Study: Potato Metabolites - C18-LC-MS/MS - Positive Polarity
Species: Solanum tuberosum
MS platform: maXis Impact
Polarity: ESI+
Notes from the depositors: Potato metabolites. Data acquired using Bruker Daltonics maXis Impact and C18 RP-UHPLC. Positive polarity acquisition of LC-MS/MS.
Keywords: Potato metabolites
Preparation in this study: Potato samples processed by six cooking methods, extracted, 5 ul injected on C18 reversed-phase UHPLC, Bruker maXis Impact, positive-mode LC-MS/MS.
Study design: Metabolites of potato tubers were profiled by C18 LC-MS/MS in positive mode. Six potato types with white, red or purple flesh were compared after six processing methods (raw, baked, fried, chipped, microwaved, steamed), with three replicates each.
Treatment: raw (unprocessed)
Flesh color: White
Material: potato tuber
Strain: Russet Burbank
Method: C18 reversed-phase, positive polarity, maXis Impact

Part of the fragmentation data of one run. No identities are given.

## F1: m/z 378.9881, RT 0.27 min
strong (>30%): 208.976 248.900
medium (5-30%): 94.931 120.948 165.974 190.967 191.949 193.003 206.890 207.018 209.974 210.973 212.854 222.989 231.987 247.916 249.044 292.954

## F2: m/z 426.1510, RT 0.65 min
strong (>30%): 136.076 165.055 182.081
medium (5-30%): 119.048 123.044 137.079 147.044 166.058 183.083 231.043
weak (<5%): 84.044 130.048 177.032 214.014 235.021 307.083 308.090 355.075

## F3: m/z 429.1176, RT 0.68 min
strong (>30%): 130.048 131.048 177.032 179.049 231.041 307.090 308.087 355.073
medium (5-30%): 131.996 139.035 142.028 142.050 163.031 165.055 235.023 243.044 257.077 362.006

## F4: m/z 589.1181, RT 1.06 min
strong (>30%): 136.063 207.991 250.000 262.003 268.104 322.025 323.031 340.034 457.081
medium (5-30%): 137.063 203.106 248.008 263.006 277.003 321.029 341.030 343.056 358.033

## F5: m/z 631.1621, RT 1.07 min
strong (>30%): 136.061 152.056 268.103
medium (5-30%): 119.045 135.025 160.100 187.067 197.091 199.115 227.102 246.977 269.113 272.177 324.026 345.168 359.156 359.227 359.804

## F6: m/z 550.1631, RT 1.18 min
strong (>30%): 120.079 176.016 222.020 238.017 339.078 367.072 385.084
medium (5-30%): 166.085 192.008 220.005 255.006 323.085 337.085 340.080 368.072 384.088 386.086 387.084

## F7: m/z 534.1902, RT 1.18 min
strong (>30%): 204.033 222.042 240.055 369.109 387.122
medium (5-30%): 120.080 120.101 121.093 166.087 173.093 176.040 219.080 351.101 354.037 369.034 370.118 371.114 395.112

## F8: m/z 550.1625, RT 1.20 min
strong (>30%): 120.080 176.016 222.019 238.016 339.080 367.072 385.083
medium (5-30%): 178.017 192.011 220.006 223.019 239.020 255.000 323.083 366.078 368.071 386.086 387.083

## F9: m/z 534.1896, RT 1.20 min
strong (>30%): 174.038 204.032 222.044 240.054 368.034 369.111
medium (5-30%): 87.069 120.080 149.063 190.019 223.043 277.066 325.102 351.105 369.036 370.042 370.114 387.120

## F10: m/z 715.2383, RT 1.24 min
strong (>30%): 385.084
medium (5-30%): 222.020 238.018 294.078 339.080 340.084 367.074 383.088 384.090 386.085 387.085
weak (<5%): 165.969 341.092 389.079

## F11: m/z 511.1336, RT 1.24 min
strong (>30%): 120.079 152.056 166.087 204.031 222.042 369.111
medium (5-30%): 103.054 110.032 167.091 199.156 240.055 241.057 346.055 347.072 370.113 371.141 373.137 387.125

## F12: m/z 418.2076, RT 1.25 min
strong (>30%): 120.081 166.087
medium (5-30%): 103.056 121.083 131.049 149.059 167.089
weak (<5%): 222.041
